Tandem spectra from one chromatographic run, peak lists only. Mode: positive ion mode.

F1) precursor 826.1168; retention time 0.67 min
622.0269 100
188.0700 34
205.0967 21
623.0308 12
203.0513 11
540.0079 9
146.0599 7
189.0730 5

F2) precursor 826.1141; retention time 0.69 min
622.0270 100
188.0702 41
623.0288 13
203.0530 11
146.0603 9
205.0968 8
189.0749 7
540.0051 6
144.0790 5
624.0353 4
558.0074 3
159.0913 3

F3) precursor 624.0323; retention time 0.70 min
622.0292 100
540.0045 13
477.9883 5
558.0131 5
455.9845 4
393.9697 4
475.9907 3

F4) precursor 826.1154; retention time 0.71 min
622.0276 100
188.0702 48
203.0528 18
623.0314 13
205.0971 9
146.0603 9
189.0751 7
540.0027 6
475.9882 4
558.0195 4
477.9915 4
455.9857 3

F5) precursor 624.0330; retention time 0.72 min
622.0287 100
540.0049 15
477.9892 6
558.0143 6
475.9928 4
455.9865 3
393.9701 3

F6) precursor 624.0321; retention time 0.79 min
622.0288 100
540.0049 15
477.9876 7
558.0146 5
455.9866 4
475.9933 4
393.9695 3
624.0321 3

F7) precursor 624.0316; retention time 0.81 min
622.0285 100
540.0046 13
477.9881 5
558.0139 5
475.9928 4

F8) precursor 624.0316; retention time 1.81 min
622.0292 100
540.0049 14
477.9889 5
558.0140 5
455.9870 4
393.9695 3
475.9920 3

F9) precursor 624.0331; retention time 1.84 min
622.0283 100
540.0052 13
477.9871 5
558.0151 5
393.9708 3
475.9909 3

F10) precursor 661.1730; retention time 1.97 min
145.0609 100
264.0324 30
195.0101 26
211.0702 24
199.0704 23
585.1379 15
393.0744 15
274.1021 14
146.0645 13
179.0154 12
236.0370 10
468.1053 9
207.0095 8
177.0556 8
237.0220 7
322.0367 7
194.0260 6
117.0671 6
257.0759 6
339.0636 6
181.0566 5
265.0356 5
145.0273 5
130.0493 5
192.9945 4
394.0738 4
539.1354 4
208.0444 4
586.1411 4
266.0375 4
377.0782 4

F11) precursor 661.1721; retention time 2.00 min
145.0606 100
264.0317 24
211.0698 19
146.0644 10
195.0123 10
585.1356 9
199.0700 8
236.0377 8
274.1029 8
393.0716 8
265.0345 7
179.0175 6
207.0102 5
468.1046 5
365.0746 5
411.0811 4
130.0493 4
194.0271 4
266.0272 4
339.0635 4
322.0384 4
237.0236 3
539.1307 3
661.1705 3
155.0812 3

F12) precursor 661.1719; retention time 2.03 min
145.0606 100
264.0315 34
211.0714 24
195.0092 20
199.0709 17
236.0368 14
393.0757 12
585.1365 12
146.0644 10
586.1381 9
274.1055 9
208.0414 8
567.1193 8
207.0121 8
194.0283 7
468.1060 7
531.1216 7
265.0391 7
365.0800 6
661.1675 6
219.0092 5
163.0392 5
130.0483 5
469.1039 5
339.0615 5
179.0143 5
193.0564 4
99.0545 4
196.0120 4
321.0529 4
322.0393 4

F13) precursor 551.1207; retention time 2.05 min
163.0390 100
411.0578 18
429.0681 15
164.0426 15
377.0781 7
135.0443 7
405.0694 6
387.0553 5
374.0727 4
231.0132 4
393.0452 4
359.0644 4

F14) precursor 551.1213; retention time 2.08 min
163.0391 100
164.0414 15
429.0694 13
411.0555 10
393.0460 9
145.0269 9
405.0701 6
135.0438 5
231.0171 5
213.0072 4
394.0588 4
218.9943 4

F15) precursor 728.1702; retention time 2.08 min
377.0830 100
163.0387 49
378.0874 11
411.0601 7
164.0432 6
215.0515 6
622.0264 5
359.0718 4
145.0274 4
373.1799 4
355.1037 4
185.0204 3

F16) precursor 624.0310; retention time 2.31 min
622.0286 100
540.0049 14
477.9891 6
393.9680 5
558.0153 5
475.9911 4

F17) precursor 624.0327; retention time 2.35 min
622.0286 100
540.0051 15
477.9880 7
558.0138 5
475.9929 3

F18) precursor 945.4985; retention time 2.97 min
217.1176 100
415.2185 18
218.1194 15
171.1123 15
296.1963 13
183.1505 12
199.1069 11
197.1295 10
397.2042 10
318.1640 10
116.0687 10
416.2209 9
268.1652 8
169.0976 8
379.2349 8
169.1321 8
296.1567 7
367.2301 7
625.3154 7
300.1518 6
496.2761 6
201.1232 6
577.3375 6
328.1471 6
266.1501 5
413.1650 5
181.0972 5
270.1805 5
200.1077 5
708.3495 4

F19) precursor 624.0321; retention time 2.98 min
622.0284 100
540.0043 13
477.9862 5
558.0154 4
455.9845 4
475.9930 3
393.9698 3

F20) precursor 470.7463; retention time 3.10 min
470.7461 100
461.7426 38
462.2438 22
162.1270 9
432.3440 9
452.7339 9
453.2376 8
462.7423 7
140.1054 5
391.1855 4
145.0490 3
433.3438 3
347.0917 3
127.0376 2
434.3560 2
201.1213 2
112.1110 2
163.0603 2
389.7089 1
414.3363 1

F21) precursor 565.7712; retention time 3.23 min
527.7622 100
457.2041 62
535.7598 53
528.2620 44
457.7062 35
536.2604 28
557.7685 24
528.7606 20
526.7547 18
518.7568 17
558.2742 17
527.2496 17
519.2540 16
255.2100 15
145.0514 14
458.2051 14
513.2491 13
161.1316 12
565.7701 11
512.2366 11
536.7592 10
131.0839 10
414.3347 9
149.0954 9
161.0964 9
121.0665 8
163.0599 8
163.1100 8
547.3641 7
556.7660 7
474.3521 6
479.1394 6
529.2729 6
548.7684 6
519.7539 6
537.2607 6

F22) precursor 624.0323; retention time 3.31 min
622.0286 100
540.0046 15
477.9897 6
558.0152 5
393.9702 4

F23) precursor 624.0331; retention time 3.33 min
622.0290 100
540.0045 11
477.9890 6
393.9693 4
558.0137 4
475.9922 3
455.9850 3

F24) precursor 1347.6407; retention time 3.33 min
415.3188 100
417.3360 39
273.2209 30
416.3228 24
399.3245 20
413.3047 20
577.3703 16
418.3371 15
163.0627 15
401.3388 13
271.2064 11
145.0495 9
255.2091 8
215.1366 7
233.1868 7
400.3274 7
133.0513 7
201.0816 6
274.2254 6
381.3119 6
435.2670 6
579.3836 6
414.3061 6
295.1030 6
382.3134 6
578.3691 6
253.1976 5
383.3306 5
167.1051 5
419.3532 5
563.3886 5
397.3129 5
285.2587 5
325.1084 5
97.0289 5
326.1623 4

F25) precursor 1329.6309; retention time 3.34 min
415.3187 100
417.3337 63
416.3228 28
579.3857 24
145.0502 24
163.0602 21
418.3387 16
181.1207 16
169.1221 14
577.3705 13
295.1018 12
580.3883 11
399.3254 9
125.0942 9
397.3075 9
259.0825 8
241.0695 8
578.3762 8
97.0313 8
325.1109 8
215.1800 7
127.0397 7
317.2472 6
400.3308 6
709.4123 6
233.1913 6
381.3104 5
273.2194 5
741.4485 5
398.3121 5
559.3702 5
413.3032 5
197.1282 4
211.0594 4
121.1022 4
561.3782 4

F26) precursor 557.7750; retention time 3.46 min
527.7628 100
457.2057 67
528.2637 56
457.7078 32
557.7743 21
528.7653 17
149.0961 14
519.2524 12
518.7574 10
255.2097 10
161.1325 9
458.2102 8
519.7522 7
536.7521 7
145.0492 7
513.2491 6
474.3561 6
548.7645 6
163.1118 6
423.0793 6
389.7049 5
470.7318 4
273.2224 4
131.0857 4
529.2686 4
414.3351 4
115.0394 4
121.1013 4
435.2734 4
499.2343 4
471.2295 4
458.7095 3
479.1339 3
363.0600 3
326.6887 3
416.3509 3

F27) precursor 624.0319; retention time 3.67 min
622.0286 100
540.0043 13
477.9871 6
558.0131 5
455.9851 3

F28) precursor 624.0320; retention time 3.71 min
622.0284 100
540.0042 15
477.9886 6
558.0153 6
393.9697 5
455.9856 4

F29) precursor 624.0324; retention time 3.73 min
622.0284 100
540.0059 14
477.9875 7
558.0145 5
393.9699 4
475.9936 4
455.9866 4
413.9756 4

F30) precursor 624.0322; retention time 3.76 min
622.0283 100
540.0037 15
477.9888 6
393.9692 4
558.0149 4
455.9868 3

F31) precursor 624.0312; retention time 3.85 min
622.0288 100
540.0050 14
477.9881 5
558.0136 4
393.9698 4
455.9860 3

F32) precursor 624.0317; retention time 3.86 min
622.0292 100
540.0056 14
477.9881 6
558.0161 5
393.9693 4
413.9728 3

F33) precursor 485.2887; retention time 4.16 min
412.2831 100
337.2537 57
413.2802 57
470.2879 47
430.2938 43
319.2401 34
448.3041 27
158.0813 23
209.1312 22
414.2852 20
293.2232 19
431.2979 19

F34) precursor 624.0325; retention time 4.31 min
622.0289 100
540.0051 11
477.9871 6
558.0178 5
393.9692 4

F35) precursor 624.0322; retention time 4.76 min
622.0285 100
540.0038 15
477.9894 6
558.0154 6
393.9718 5
475.9918 4
455.9854 4
415.9712 3

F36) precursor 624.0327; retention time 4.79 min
622.0286 100
540.0042 14
477.9870 7
558.0147 5
393.9685 5
475.9933 4
455.9858 4
624.0326 3

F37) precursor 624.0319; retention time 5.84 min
622.0287 100
540.0055 16
477.9883 5
475.9922 4
558.0163 4
393.9688 4
455.9844 4

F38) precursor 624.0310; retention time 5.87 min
622.0290 100
540.0054 15
477.9891 8
393.9705 4
558.0155 4
475.9924 4
455.9857 3

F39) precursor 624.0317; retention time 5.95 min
622.0289 100
540.0043 16
477.9873 7
475.9908 5
558.0174 4
393.9685 4
415.9738 3
413.9763 3

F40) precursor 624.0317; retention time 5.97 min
622.0289 100
540.0049 12
477.9884 6
475.9912 5
558.0150 4
393.9683 4
455.9851 4

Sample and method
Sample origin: Solanum lycopersicum
Mass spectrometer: maXis
Method: maXis QTOF, C18, positive mode
Data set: 3D Nightshade MaXis
Accession: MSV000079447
